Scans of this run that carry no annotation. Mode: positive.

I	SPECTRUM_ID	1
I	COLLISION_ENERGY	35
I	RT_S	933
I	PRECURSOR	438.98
Product m/z height
305.03      36
315.02      22
332.95      71
377.00      51
394.02      24
395.10      51
402.95      102
420.94      999

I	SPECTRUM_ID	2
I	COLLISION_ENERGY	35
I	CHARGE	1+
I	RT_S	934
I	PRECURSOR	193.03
Product m/z height
146.90      101
156.95      35
174.80      999

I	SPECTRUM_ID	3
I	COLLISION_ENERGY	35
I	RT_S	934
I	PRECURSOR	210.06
Product m/z height
174.89      61
192.84      999

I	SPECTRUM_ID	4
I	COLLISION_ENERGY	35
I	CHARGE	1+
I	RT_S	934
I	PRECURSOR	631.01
Product m/z height
420.96      79
438.98      999

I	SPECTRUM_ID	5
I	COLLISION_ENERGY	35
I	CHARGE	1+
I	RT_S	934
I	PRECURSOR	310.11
Product m/z height
117.86      999
174.93      26
180.93      37
192.72      22
213.74      185
292.19      56

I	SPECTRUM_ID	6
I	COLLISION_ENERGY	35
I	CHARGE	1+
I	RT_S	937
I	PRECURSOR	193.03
Product m/z height
146.89      100
156.92      41
174.87      999

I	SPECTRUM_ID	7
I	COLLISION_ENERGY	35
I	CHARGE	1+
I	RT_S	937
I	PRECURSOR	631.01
Product m/z height
420.95      70
439.03      999

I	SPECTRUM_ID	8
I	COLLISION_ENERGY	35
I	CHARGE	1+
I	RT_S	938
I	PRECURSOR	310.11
Product m/z height
117.87      999
174.89      20
180.74      37
212.69      22
213.78      125
292.15      61

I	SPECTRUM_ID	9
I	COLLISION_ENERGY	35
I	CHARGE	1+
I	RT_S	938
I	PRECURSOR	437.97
Product m/z height
393.92      999
418.95      105
419.90      75

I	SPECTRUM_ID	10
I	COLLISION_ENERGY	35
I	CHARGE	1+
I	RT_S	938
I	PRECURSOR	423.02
Product m/z height
230.90      39
317.11      52
326.99      54
343.15      23
360.97      103
363.15      62
376.79      23
378.85      41
387.01      45
405.01      999

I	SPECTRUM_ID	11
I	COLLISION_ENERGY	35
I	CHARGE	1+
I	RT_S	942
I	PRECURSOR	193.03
Product m/z height
146.92      112
156.89      51
174.82      999

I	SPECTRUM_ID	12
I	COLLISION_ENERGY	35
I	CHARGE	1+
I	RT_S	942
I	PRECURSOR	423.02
Product m/z height
230.96      66
254.92      30
317.04      93
318.93      38
327.25      33
330.80      20
343.04      33
360.99      108
362.92      63
377.09      33
379.14      26
386.93      55
404.98      999

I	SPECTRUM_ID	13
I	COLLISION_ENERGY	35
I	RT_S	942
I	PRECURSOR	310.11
Product m/z height
117.92      999
181.02      32
214.08      87
291.16      30
292.11      74

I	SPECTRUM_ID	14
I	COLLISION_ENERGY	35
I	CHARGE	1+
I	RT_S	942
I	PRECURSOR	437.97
Product m/z height
393.96      999
418.94      138
419.94      77

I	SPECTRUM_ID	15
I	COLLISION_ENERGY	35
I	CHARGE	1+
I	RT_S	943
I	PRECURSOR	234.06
Product m/z height
83.96       49
138.11      39
143.92      35
171.75      33
174.22      47
176.06      34
178.09      43
188.09      344
189.27      47
190.07      52
191.37      45
191.99      46
196.93      34
198.06      91
201.90      47
206.10      256
216.04      999
217.06      86

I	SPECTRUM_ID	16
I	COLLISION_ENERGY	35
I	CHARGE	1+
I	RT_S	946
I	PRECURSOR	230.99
Product m/z height
108.92      455
113.71      367
127.12      520
133.20      290
137.00      137
142.00      237
148.93      239
160.89      258
168.82      292
175.14      288
182.16      213
183.08      258
184.05      333
185.03      999
202.10      577
212.29      930
212.97      914
213.94      634

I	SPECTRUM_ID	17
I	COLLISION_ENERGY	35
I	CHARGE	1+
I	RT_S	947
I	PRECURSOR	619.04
Product m/z height
336.85      25
409.03      42
427.05      999
438.94      264
600.60      86

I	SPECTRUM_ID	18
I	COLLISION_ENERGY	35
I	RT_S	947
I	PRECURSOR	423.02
Product m/z height
142.73      27
220.05      26
230.89      98
317.09      81
327.00      29
331.14      30
342.90      25
358.76      22
360.99      105
362.98      40
377.37      22
385.56      23
387.09      40
392.49      27
404.92      999

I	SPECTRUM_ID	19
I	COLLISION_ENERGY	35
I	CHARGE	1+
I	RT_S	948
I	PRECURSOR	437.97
Product m/z height
394.04      999
418.96      97
419.98      85

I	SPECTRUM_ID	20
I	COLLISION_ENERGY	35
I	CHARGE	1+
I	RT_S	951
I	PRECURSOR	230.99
Product m/z height
94.86       121
127.10      172
129.11      225
143.22      139
145.10      203
156.64      456
159.06      120
181.03      163
183.12      200
185.02      532
186.11      163
187.09      239
189.13      178
194.23      233
194.98      342
202.08      633
212.25      999
213.20      805

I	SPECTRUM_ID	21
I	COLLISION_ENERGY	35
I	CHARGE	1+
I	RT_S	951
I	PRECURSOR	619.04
Product m/z height
318.91      28
336.96      29
409.08      21
426.98      999
439.00      260
600.67      57

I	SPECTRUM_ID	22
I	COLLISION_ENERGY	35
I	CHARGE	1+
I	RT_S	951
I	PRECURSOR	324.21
Product m/z height
211.96      30
268.12      999

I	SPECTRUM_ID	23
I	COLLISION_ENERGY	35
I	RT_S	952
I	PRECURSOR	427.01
Product m/z height
298.10      242
306.96      719
319.04      867
321.02      46
330.94      70
336.84      922
348.98      39
365.00      35
366.99      698
383.04      42
391.00      184
408.98      999

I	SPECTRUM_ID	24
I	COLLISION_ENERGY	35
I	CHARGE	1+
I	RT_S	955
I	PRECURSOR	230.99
Product m/z height
81.07       108
84.02       134
131.88      131
140.04      139
145.17      97
146.80      126
156.91      114
166.03      148
168.98      152
170.98      158
172.45      154
184.93      192
188.23      173
193.92      163
202.94      142
212.20      268
212.93      999
214.18      112

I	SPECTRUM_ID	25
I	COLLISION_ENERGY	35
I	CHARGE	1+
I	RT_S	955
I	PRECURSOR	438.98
Product m/z height
304.96      37
315.00      25
332.96      79
376.95      47
393.97      200
395.08      72
403.04      94
420.90      999

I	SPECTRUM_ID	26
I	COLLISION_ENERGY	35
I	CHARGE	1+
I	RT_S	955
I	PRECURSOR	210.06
Product m/z height
174.92      65
192.84      999

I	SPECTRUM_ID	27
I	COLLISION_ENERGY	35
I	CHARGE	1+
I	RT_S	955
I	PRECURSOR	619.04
Product m/z height
319.03      23
408.95      38
427.05      999
439.00      254
600.51      102

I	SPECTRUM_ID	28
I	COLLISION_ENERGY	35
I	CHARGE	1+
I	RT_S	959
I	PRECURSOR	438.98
Product m/z height
305.05      30
314.94      21
332.96      78
376.90      56
393.93      100
395.05      38
402.91      115
420.88      999

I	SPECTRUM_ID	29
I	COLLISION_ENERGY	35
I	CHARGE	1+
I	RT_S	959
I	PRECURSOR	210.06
Product m/z height
174.91      58
192.80      999

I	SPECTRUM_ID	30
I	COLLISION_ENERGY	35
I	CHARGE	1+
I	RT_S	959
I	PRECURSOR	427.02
Product m/z height
298.08      204
306.98      756
319.00      971
321.01      37
331.00      89
336.84      999
348.92      57
365.03      49
366.87      710
382.95      54
391.00      165
409.00      975

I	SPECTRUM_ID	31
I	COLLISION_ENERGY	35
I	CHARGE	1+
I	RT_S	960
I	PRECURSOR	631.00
Product m/z height
421.06      48
439.04      999
478.69      28
489.77      20
518.90      23
533.11      35
534.36      44

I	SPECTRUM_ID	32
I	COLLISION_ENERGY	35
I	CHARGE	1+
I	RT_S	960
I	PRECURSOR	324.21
Product m/z height
212.02      38
268.09      999

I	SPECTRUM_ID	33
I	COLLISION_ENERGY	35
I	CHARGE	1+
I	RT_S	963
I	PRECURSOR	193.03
Product m/z height
146.91      265
156.90      160
174.92      999

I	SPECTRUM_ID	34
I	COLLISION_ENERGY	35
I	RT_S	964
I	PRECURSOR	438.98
Product m/z height
304.96      35
332.92      74
376.88      46
393.97      72
395.00      52
402.97      100
420.88      999

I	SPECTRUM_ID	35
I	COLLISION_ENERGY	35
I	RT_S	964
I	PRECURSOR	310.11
Product m/z height
117.87      999
174.96      22
213.84      51
292.09      60

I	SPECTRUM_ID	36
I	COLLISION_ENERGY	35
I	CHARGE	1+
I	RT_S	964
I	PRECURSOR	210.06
Product m/z height
174.85      51
192.84      999

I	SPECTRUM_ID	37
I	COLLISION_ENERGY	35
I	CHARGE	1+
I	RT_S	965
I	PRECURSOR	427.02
Product m/z height
297.98      149
306.95      683
318.95      754
331.00      47
336.93      999
348.84      33
360.89      26
365.06      27
366.88      578
382.35      20
383.15      40
391.04      157
409.01      842

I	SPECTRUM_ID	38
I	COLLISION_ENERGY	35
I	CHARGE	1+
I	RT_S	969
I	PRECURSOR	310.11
Product m/z height
117.96      999
180.91      30
213.75      30
263.90      20
291.25      23
292.06      61

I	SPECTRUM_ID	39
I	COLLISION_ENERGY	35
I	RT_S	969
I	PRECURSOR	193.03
Product m/z height
146.85      358
156.90      210
164.93      38
174.83      999

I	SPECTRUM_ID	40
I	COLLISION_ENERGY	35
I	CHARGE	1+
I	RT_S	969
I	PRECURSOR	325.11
Product m/z height
212.00      38
268.14      999
269.13      191
270.90      21
288.82      71

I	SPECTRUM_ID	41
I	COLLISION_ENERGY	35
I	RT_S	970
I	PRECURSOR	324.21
Product m/z height
212.10      34
268.12      999

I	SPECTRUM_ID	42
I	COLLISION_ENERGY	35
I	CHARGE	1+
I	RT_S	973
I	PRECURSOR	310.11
Product m/z height
117.90      999
181.04      46
213.99      25
292.02      86

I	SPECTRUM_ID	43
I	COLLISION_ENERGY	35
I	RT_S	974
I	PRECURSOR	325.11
Product m/z height
212.07      36
268.14      999
269.10      186
271.01      22
288.96      63
307.18      21

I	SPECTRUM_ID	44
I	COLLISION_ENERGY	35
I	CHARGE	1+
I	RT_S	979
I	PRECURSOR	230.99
Product m/z height
69.77       130
113.85      138
126.93      223
139.93      212
141.02      121
153.02      122
168.86      150
171.06      381
177.00      141
182.96      131
184.97      999
186.99      127
195.14      121
199.96      120
202.30      322
203.15      163
212.28      504
213.07      960

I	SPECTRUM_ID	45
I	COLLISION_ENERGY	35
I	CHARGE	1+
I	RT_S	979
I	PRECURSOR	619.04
Product m/z height
306.98      37
318.97      22
367.01      51
409.18      40
427.02      999
438.93      245
443.05      35
600.57      117

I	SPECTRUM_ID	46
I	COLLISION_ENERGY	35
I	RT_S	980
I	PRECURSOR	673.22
Product m/z height
302.94      236
360.67      645
416.10      246
429.05      234
442.85      192
456.16      173
475.22      241
480.78      999
496.71      127
520.84      158
544.43      432
567.43      417
574.78      815
577.05      356
612.91      407
629.04      610
637.34      136
655.42      264

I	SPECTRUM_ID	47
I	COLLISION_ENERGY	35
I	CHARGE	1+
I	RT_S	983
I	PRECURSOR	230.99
Product m/z height
145.04      183
148.89      113
153.00      78
158.81      129
167.93      146
168.99      190
170.87      168
184.21      307
184.97      336
186.88      158
189.04      172
194.18      83
195.02      120
201.95      79
203.16      186
212.16      604
213.04      999
222.15      82

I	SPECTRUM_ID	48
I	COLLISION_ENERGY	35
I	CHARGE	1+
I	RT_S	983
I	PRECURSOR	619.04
Product m/z height
306.96      41
319.06      24
427.04      999
438.92      265
442.98      42
444.37      26
520.91      20
522.43      31
523.08      23
600.50      52
601.26      24

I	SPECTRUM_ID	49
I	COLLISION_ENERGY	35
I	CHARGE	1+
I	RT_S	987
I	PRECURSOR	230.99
Product m/z height
126.81      92
144.95      124
158.86      144
160.96      75
168.93      145
171.14      78
174.87      84
182.85      124
183.92      132
184.90      524
186.10      148
187.11      82
193.99      77
195.06      148
202.12      78
203.01      119
212.06      268
213.08      999

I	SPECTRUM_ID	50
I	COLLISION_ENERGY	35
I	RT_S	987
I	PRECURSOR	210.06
Product m/z height
174.82      61
192.79      999

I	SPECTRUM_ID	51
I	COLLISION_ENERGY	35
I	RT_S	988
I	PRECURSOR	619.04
Product m/z height
306.98      39
319.08      33
336.87      58
366.92      22
409.12      39
427.04      999
439.08      227
442.89      23
520.57      44
522.96      53
572.51      23
600.67      125

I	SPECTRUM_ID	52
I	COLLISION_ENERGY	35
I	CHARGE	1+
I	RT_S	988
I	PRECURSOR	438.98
Product m/z height
305.05      31
314.82      23
333.03      67
335.01      20
376.95      48
393.96      21
395.03      62
402.92      118
420.92      999

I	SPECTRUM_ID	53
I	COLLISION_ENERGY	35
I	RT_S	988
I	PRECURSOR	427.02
Product m/z height
298.05      193
306.94      626
318.97      842
321.19      52
330.88      50
336.86      999
348.80      38
364.93      28
367.00      799
372.99      22
382.41      29
383.14      37
390.96      136
408.97      975

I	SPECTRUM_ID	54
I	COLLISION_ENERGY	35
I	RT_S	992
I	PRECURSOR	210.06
Product m/z height
174.91      60
192.85      999

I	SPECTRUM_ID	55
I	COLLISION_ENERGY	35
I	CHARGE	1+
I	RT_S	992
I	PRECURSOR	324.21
Product m/z height
212.02      29
268.09      999

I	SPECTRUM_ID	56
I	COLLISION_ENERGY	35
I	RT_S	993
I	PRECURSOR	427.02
Product m/z height
298.09      189
306.90      680
318.97      848
330.81      66
336.91      999
348.99      35
364.91      31
366.93      728
383.00      55
391.01      128
408.97      937

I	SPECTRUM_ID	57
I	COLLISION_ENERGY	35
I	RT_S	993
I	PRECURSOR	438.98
Product m/z height
305.00      42
333.00      86
335.01      26
376.96      61
394.16      25
395.02      34
402.98      123
420.93      999

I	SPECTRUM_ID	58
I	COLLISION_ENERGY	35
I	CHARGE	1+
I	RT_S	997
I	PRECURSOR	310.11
Product m/z height
117.88      999
180.85      27
291.13      32
292.07      73

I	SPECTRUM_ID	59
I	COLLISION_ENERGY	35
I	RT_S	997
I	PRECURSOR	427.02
Product m/z height
298.05      226
306.96      716
318.98      935
321.02      31
330.92      63
336.90      976
349.02      28
365.13      57
366.90      717
383.07      51
391.02      130
409.06      999

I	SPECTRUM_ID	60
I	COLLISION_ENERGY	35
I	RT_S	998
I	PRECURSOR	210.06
Product m/z height
174.84      59
192.85      999

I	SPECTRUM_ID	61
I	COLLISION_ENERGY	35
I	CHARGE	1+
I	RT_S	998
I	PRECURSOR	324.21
Product m/z height
212.00      39
268.11      999

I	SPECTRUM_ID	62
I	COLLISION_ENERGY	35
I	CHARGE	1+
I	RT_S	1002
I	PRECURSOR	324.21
Product m/z height
212.10      26
268.14      999

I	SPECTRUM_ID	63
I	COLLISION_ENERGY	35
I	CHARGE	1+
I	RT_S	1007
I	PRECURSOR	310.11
Product m/z height
117.91      999
181.02      49
213.97      23
291.99      99

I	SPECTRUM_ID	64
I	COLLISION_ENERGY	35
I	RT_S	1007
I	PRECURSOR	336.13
Product m/z height
117.88      999
218.99      28
290.03      43
318.07      83

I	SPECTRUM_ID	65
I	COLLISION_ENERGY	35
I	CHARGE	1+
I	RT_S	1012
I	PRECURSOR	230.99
Product m/z height
85.95       120
126.98      116
130.85      215
140.85      186
158.88      168
168.88      262
183.02      207
184.95      682
186.83      256
189.06      164
189.81      87
194.18      125
195.15      154
202.04      184
202.98      342
212.02      638
212.98      999
214.11      123

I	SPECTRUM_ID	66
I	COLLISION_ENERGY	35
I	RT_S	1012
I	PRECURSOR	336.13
Product m/z height
117.91      999
219.04      22
289.89      35
318.05      46

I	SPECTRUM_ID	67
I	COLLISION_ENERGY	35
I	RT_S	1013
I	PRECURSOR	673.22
Product m/z height
371.19      770
377.19      203
383.11      537
416.23      173
417.24      405
429.21      714
480.80      854
492.54      217
493.16      307
522.92      433
524.33      340
544.35      999
558.34      118
561.56      422
568.22      134
575.28      406
628.99      642
655.66      374

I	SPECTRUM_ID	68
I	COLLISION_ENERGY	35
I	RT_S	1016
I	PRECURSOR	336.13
Product m/z height
117.87      999
219.00      20
289.98      20
318.05      46

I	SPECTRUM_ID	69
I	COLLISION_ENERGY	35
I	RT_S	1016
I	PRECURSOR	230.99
Product m/z height
84.05       65
114.84      103
126.77      65
130.84      152
140.16      67
151.29      63
152.99      57
158.64      118
183.02      159
184.94      459
189.43      98
190.03      62
194.18      67
195.08      246
202.14      118
203.03      137
212.13      517
213.08      999

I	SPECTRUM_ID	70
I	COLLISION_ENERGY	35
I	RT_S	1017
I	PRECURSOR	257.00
Product m/z height
124.95      225
130.98      170
155.08      284
158.99      171
168.95      294
183.09      197
195.96      259
201.21      243
210.06      199
211.11      286
212.04      171
213.12      300
228.47      322
229.22      380
238.07      377
239.13      999
240.17      178
247.89      182

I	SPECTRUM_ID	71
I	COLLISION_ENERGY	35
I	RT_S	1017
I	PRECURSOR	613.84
Product m/z height
235.06      229
265.06      116
307.22      137
319.57      136
355.11      999
356.29      141
395.25      155
397.16      215
421.08      627
422.03      247
433.91      164
451.05      285
455.14      393
476.20      208
484.27      542
485.06      371
569.48      135
595.23      290

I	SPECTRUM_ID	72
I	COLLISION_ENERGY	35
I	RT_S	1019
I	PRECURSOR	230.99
Product m/z height
68.86       123
86.09       128
96.88       100
114.76      163
126.97      232
130.78      178
140.90      131
142.89      210
148.97      157
153.12      114
168.89      199
182.98      174
184.94      467
195.02      240
201.99      96
203.04      262
212.04      447
213.03      999

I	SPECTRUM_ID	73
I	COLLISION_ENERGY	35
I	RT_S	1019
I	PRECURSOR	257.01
Product m/z height
130.93      144
143.83      141
149.04      292
154.98      134
156.12      223
160.94      134
170.07      140
172.93      164
177.12      133
196.03      295
197.00      312
201.25      332
211.20      138
213.04      204
220.97      193
229.05      275
237.93      278
239.02      999

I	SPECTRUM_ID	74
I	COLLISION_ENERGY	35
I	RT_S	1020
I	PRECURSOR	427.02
Product m/z height
298.10      217
306.98      594
319.00      791
320.93      22
330.83      45
336.84      942
349.08      40
360.84      30
366.88      529
382.90      38
391.02      143
409.01      999

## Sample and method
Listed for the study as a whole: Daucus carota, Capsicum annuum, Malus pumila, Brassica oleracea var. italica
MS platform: LTQ-FT (Thermo Fisher Scientific)
This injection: tissue: fruit; organism: Capsicum annuum; isolate: KDRI2022_SE62_KP008
Dataset: LC-MS analysis of 15 vegetables and fruits
Accession: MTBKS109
